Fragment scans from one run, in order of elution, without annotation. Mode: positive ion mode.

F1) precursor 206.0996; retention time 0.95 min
118.0636		10
130.0673		4
132.0834		6
142.0630		7
143.0719		3
144.0798		16
146.0602		32
147.0616		4
159.0907		8
170.0688		4
188.0705		100
189.0385		3
189.0762		16
195.1269		3

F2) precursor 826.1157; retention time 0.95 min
188.0715		47
203.0556		19
205.0660		13
205.0985		18
398.9237		14
475.9766		17
621.9354		11
622.0298		100
622.2635		10
622.9777		17
623.0303		11
644.0121		20
705.9799		13
786.0126		9

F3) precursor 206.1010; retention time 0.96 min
118.0650		14
132.0840		6
144.0470		2
144.0812		7
146.0620		38
147.0651		4
159.0953		7
160.0741		5
170.0579		3
181.0510		2
182.9950		2
188.0692		100
189.0731		11
206.1018		6

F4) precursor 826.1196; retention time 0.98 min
188.0693		25
205.0989		79
393.9680		15
466.4982		11
469.5311		10
558.0106		13
588.9476		11
602.0226		18
622.0294		100
622.9996		16
623.0317		19
623.9951		12
644.0101		11
706.9899		12

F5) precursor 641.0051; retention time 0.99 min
248.9875		11
289.0622		12
306.9944		9
405.0406		11
413.8935		11
513.5202		12
514.8532		11
521.9987		13
530.5054		9
582.0272		12
602.0201		42
622.0212		13
623.0445		11
641.0032		100

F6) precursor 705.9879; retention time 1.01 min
248.9937		7
312.8954		7
413.9416		7
415.9729		6
455.9964		7
518.0053		5
538.0010		8
595.3240		6
602.0087		10
622.0313		9
623.9320		6
644.0125		100
645.0068		9
657.9818		5

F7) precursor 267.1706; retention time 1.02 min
120.0773		9
137.0549		14
167.0695		7
177.1367		5
178.1149		12
179.0747		20
195.0431		5
201.9527		6
239.0844		7
250.1455		61
251.1620		7
253.7719		8
267.1726		100

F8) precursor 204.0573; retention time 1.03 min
118.0672		6
130.0654		3
144.0823		6
145.0562		3
146.0058		3
146.0591		15
158.0422		3
159.0904		4
160.0903		3
179.9766		4
180.0194		3
180.9799		3
188.0700		100
190.0519		4

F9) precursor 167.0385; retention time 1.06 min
84.9590		100
102.9691		18
124.0940		15
125.9871		5
137.9869		5
141.0335		11
143.9954		44
151.0091		5
162.0069		38
163.0293		6
167.0374		21

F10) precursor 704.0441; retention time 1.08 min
83.0229		6
252.9265		7
355.9057		6
370.8744		7
398.0273		7
458.9292		6
518.0043		8
542.3082		8
582.8555		7
602.0232		9
603.0317		7
644.0083		100
645.0160		19
685.9739		7

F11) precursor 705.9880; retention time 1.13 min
290.9292		8
331.8806		5
339.2257		6
371.1290		6
412.0040		6
420.0466		5
479.9925		5
514.9988		8
602.0195		12
603.0276		7
622.0540		6
644.0092		100
645.0116		12
658.9858		5

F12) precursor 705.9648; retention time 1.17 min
89.1007		6
455.9847		6
526.1351		6
559.1666		6
567.9432		6
569.8935		7
582.0215		6
602.0244		10
612.5905		7
643.9111		6
644.0085		100
645.0093		7
685.9818		8
705.9747		33

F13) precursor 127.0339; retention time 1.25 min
84.9606		100
101.0590		11
102.9670		18
112.0271		14
115.9389		11

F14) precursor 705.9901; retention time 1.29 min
217.0468		9
250.9431		8
339.3932		10
375.3677		13
393.9699		11
431.3737		10
436.9867		9
570.5435		12
602.0114		14
621.4673		8
622.0270		24
644.0126		100
644.9939		15
693.8574		9

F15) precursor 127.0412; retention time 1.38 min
84.9599		66
85.9641		7
98.0342		5
99.0900		6
109.0218		5
110.0614		5
122.9610		5
127.0387		100

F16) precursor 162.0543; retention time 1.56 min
89.0602		5
103.0541		4
116.0476		5
134.0408		5
134.0627		9
135.0598		5
144.0391		13
146.0596		4
148.9776		8
149.0220		6
151.0261		5
153.0267		11
162.0527		100

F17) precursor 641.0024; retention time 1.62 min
183.9562		22
219.9909		34
285.9532		34
337.2122		33
464.5003		20
472.9566		21
474.0269		31
502.0027		24
515.9640		24
517.9966		33
534.0004		21
550.5555		24
602.0247		55
641.0069		100

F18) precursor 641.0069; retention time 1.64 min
187.9697		12
229.9142		11
245.9774		12
251.0076		13
287.9810		12
300.9773		15
301.0045		14
563.0125		11
575.3107		11
582.0221		18
601.9896		11
602.0248		28
637.9910		12
641.0013		100

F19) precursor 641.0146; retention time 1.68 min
156.0687		18
159.0078		15
247.9344		22
322.9292		13
325.2050		16
337.2036		15
361.9402		15
496.0812		16
500.9980		15
542.9386		17
576.0873		25
582.0663		14
602.0182		43
641.0128		100

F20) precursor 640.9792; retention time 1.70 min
209.0231		21
232.9373		22
245.9321		21
290.9760		19
298.9822		18
364.8054		22
481.7738		17
483.9314		19
540.8448		23
549.2696		18
556.9702		21
602.0225		100
603.3713		18
622.0259		24

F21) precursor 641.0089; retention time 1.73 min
140.0683		15
183.9538		13
219.0695		16
231.9287		11
262.9810		11
309.9520		12
327.9645		11
353.9883		11
480.5343		11
551.4182		15
562.0231		14
596.1693		14
602.0210		55
641.0056		100

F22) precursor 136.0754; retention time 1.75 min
105.0381		12
117.9345		9
136.0738		100

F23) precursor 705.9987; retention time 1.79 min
87.0564		11
201.1963		18
329.9533		9
338.9167		17
410.4774		10
425.9818		9
552.7795		9
602.0274		34
603.0396		10
643.8478		10
643.9084		9
644.0060		100
645.0233		19
663.3538		9

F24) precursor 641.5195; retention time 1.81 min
228.9533		18
246.9304		19
332.9394		18
365.9084		25
453.4617		18
459.9725		29
477.2500		18
494.1657		18
525.8164		21
602.0183		100
603.0300		21
622.0315		21
626.6865		18
639.9935		20

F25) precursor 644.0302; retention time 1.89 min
153.0895		16
176.8966		13
309.1569		13
370.7498		13
374.9449		12
517.9991		17
521.9989		13
542.0037		20
572.8140		16
602.0222		53
637.9781		15
641.0043		100
641.5048		32
642.0219		24

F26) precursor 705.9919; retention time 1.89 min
83.0228		6
475.8524		6
520.9953		6
548.0651		6
551.0159		7
602.0206		25
643.9276		6
644.0117		100
645.0173		33
656.8843		6
682.7682		6
687.9736		6
702.6238		6
705.9833		35

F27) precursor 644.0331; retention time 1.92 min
154.9855		9
195.9072		8
208.9639		9
216.1209		8
285.0670		8
309.9464		10
396.9809		14
415.9843		8
428.8000		8
522.0020		8
541.9944		9
577.9697		8
602.0092		37
641.0044		100

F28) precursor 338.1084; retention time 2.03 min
166.0503		19
211.0104		15
219.9466		14
236.0151		19
248.9529		16
252.2445		15
272.9339		14
288.9108		23
292.1020		15
294.9620		15
326.1837		21
336.1576		19
336.2493		13
338.1092		100

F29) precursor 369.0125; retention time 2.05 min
120.9793		54
210.9178		64
229.1918		63
247.9346		49
259.9923		49
301.9101		59
303.1978		64
309.9528		81
339.2177		69
344.0646		53
348.4074		58
348.6668		51
358.0083		100
367.1384		93

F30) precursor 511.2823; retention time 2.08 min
112.1123		7
128.0735		10
169.0572		7
324.0982		8
342.0625		10
353.0870		8
384.0568		10
401.0992		8
413.0072		11
415.8331		10
443.2334		8
448.9514		8
455.2500		9
511.2861		100

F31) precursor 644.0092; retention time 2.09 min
227.9661		1
269.1382		2
371.9782		2
392.0057		1
444.7841		1
482.3656		1
539.9930		2
542.0171		1
602.0203		5
602.0770		2
603.0210		1
641.0016		12
642.0039		2
644.0118		100

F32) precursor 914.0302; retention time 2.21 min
293.0163		100
294.0198		31
294.8649		8
314.9957		13
392.4214		12
417.0541		8
441.9936		9
469.8419		9
480.0779		8
545.5050		8
576.0336		9
588.9761		9
636.9764		9
644.0069		19

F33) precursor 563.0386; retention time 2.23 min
278.1208		5
287.1154		5
290.0267		4
293.0132		100
293.9501		6
294.0137		19
295.0007		5
296.1149		7
311.0193		18
331.0063		5
401.0372		5
424.1627		5
467.9638		5
561.1210		6

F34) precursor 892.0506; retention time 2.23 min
156.0117		20
248.9445		2
271.0327		45
272.0331		5
273.0237		3
331.9521		3
393.9689		7
539.9594		3
540.0074		6
558.0162		3
621.9484		6
622.0296		100
623.0343		19
883.0513		3

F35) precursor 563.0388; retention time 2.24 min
162.0607		6
190.0047		5
278.1224		4
293.0148		100
294.0148		25
295.0083		8
311.0231		13
324.8225		5
344.9984		5
383.9054		6
465.9130		6
483.9639		6
486.8786		4
512.9800		4

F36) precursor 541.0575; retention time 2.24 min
156.0123		43
157.0138		7
231.0745		5
269.0444		5
271.0313		100
272.0322		14
273.0233		8
337.1662		4
408.0606		5
419.0219		4
436.4773		5
455.0800		6
460.4695		5
507.0573		5

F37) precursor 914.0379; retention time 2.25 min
271.0255		13
293.0164		100
294.0241		24
295.0052		17
311.0224		15
509.0894		10
616.0090		10
622.0317		9
644.0071		22
645.0119		10
736.0666		9
742.5396		9
802.3647		10
809.8428		15

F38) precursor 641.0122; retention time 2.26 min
167.9422		20
300.9439		22
314.8605		20
343.1273		21
365.1525		18
368.1867		18
393.0305		22
475.9910		20
518.0748		20
526.9167		27
552.9766		21
582.0275		32
602.0291		100
603.0411		25

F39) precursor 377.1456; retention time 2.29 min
115.9572		6
149.0561		7
193.0228		7
193.0734		7
198.0668		6
200.0794		6
243.0868		50
267.0864		6
298.0976		7
306.9489		6
328.0064		7
335.0104		8
359.1290		9
377.1422		100

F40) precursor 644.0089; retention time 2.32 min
202.0179		4
325.9767		5
334.9189		5
473.9182		6
492.3102		7
518.0076		6
562.0202		5
562.9885		4
602.0231		9
603.0264		10
605.1351		5
641.0063		34
641.5307		5
644.0115		100

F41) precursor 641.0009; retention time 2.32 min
234.9503		25
245.1880		32
263.9974		21
315.1763		29
396.9510		28
435.3120		25
448.9338		23
495.2960		24
495.9711		21
498.0146		25
574.8141		23
582.0241		24
622.0235		27
641.0013		100

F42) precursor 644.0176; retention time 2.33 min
235.1014		3
246.9254		3
250.9110		3
296.9971		3
308.9913		4
342.9778		3
390.0791		4
393.6877		3
418.3601		4
531.8692		3
640.9358		4
641.0040		21
641.4688		3
644.0114		100

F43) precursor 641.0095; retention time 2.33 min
141.0573		19
204.0486		17
285.9538		19
306.9729		19
306.9977		26
307.9904		18
435.9763		25
453.9895		24
467.3018		21
601.9735		19
602.0237		75
603.0286		34
622.0240		41
641.0066		100

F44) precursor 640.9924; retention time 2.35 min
167.9174		28
306.1228		21
364.9898		23
375.9040		23
393.9742		44
444.3863		20
445.0624		22
495.3549		24
518.0080		32
519.9691		20
582.0153		25
594.9102		22
601.9534		22
602.0199		100

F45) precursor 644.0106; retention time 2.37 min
218.1398		2
284.9745		2
313.0261		3
319.1196		2
420.1285		2
441.5237		2
502.0074		2
572.9200		2
581.9861		2
583.2985		2
602.0217		5
640.9962		15
641.4937		3
644.0110		100

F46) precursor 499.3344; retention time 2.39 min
100.0759		7
206.1161		7
214.0939		6
225.0850		8
226.0950		10
351.2734		5
425.2459		6
453.2458		5
467.2785		8
479.2709		7
496.2360		7
496.2987		100
497.3037		34
499.3298		49

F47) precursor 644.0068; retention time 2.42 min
380.9814		4
403.1050		4
437.3499		4
542.2135		4
546.4602		4
547.0649		4
602.0204		10
622.0251		7
623.0438		4
625.2781		4
640.9236		6
641.0010		12
642.0015		5
644.0145		100

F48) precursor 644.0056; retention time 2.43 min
330.0940		7
353.0205		6
361.0235		5
455.9916		7
467.4406		5
509.5119		5
523.2433		5
601.3735		6
602.0206		13
603.0168		8
617.9683		6
641.0100		28
641.5037		7
644.0063		100

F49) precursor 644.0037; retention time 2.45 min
250.9161		3
299.1152		3
330.1239		3
448.0165		3
517.9891		4
567.5592		3
570.1204		3
602.0214		4
602.0420		4
622.0302		5
641.0061		19
641.5107		7
642.0129		3
644.0126		100

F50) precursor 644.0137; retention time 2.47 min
265.9468		2
335.9599		3
382.9969		4
403.9300		3
462.6756		3
529.9512		3
546.8234		3
582.0092		4
602.0158		5
603.0406		4
641.0079		19
641.2844		3
641.5035		4
644.0137		100

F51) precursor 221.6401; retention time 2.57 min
84.9629		3
107.0485		100
118.9173		3
120.0852		2
121.0443		3
121.0680		7
149.0589		5
151.0758		4
154.9815		2
168.0863		3
177.0567		3
190.0525		3
206.1172		44
207.1194		6

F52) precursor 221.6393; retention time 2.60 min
100.0766		4
105.0430		9
106.0405		6
107.0485		100
108.0525		13
112.1107		7
121.0382		5
121.0614		6
149.0603		5
168.9622		5
170.1655		6
206.1168		86
210.0971		4
217.9563		4

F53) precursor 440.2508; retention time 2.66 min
147.0475		35
204.1004		13
205.1322		15
206.1151		58
220.1332		36
223.1417		14
260.9146		10
277.1906		13
292.2047		12
294.2213		36
338.2173		13
395.9996		10
438.2586		10
440.2508		100

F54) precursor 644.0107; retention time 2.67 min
265.9518		4
299.9832		4
342.2067		4
373.4594		4
409.9423		4
429.1790		4
435.6564		4
575.8439		4
597.9558		4
601.0166		4
602.0182		7
641.0050		20
641.5103		9
644.0104		100

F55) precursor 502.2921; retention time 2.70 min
137.0604		29
175.9433		9
179.0697		11
185.0530		9
187.1025		10
235.1151		9
236.1269		76
237.1322		20
269.1208		9
274.9116		9
371.2004		10
480.2025		9
500.2592		12
502.2945		100

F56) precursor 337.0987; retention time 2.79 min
112.0336		73
136.0758		73
198.2324		76
202.1219		79
204.0923		97
257.0865		82
275.9854		70
282.1060		73
285.0759		85
287.9358		91
293.0947		73
328.6566		100
335.0935		70
335.1376		88

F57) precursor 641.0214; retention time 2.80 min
100.9656		19
134.9417		19
212.9163		19
213.1203		18
246.9192		18
290.2281		21
410.1736		25
477.3450		26
518.0141		22
532.5760		19
582.0114		25
602.0164		100
613.2183		26
618.2819		19

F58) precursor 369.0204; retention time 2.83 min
133.1047		47
169.0221		43
170.0258		43
246.9183		52
247.9332		100
271.0821		44
274.9406		53
284.0393		42
309.9853		41
338.1680		41
348.8973		44
352.9990		41
357.3806		52
360.0065		77

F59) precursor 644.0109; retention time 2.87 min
184.9653		2
256.0892		2
307.0600		2
366.9587		2
514.1577		2
542.0350		2
602.0239		5
611.6475		2
622.0214		3
641.0008		12
641.5049		3
641.9940		3
642.0301		3
644.0093		100

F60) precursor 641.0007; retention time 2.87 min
330.9046		18
340.0173		19
348.0609		14
408.8340		14
417.9594		15
536.4120		16
537.0507		15
540.0113		14
546.1220		26
554.9636		15
574.8911		14
602.0207		28
638.9947		20
641.0004		100

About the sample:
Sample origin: Homo sapiens
MS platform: impact
Extract: ethanol-water (9:1)
Method: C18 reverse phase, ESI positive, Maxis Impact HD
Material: feces
Time: day 12
Clinical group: healthy
Dataset: Malawi Legume Study
Accession: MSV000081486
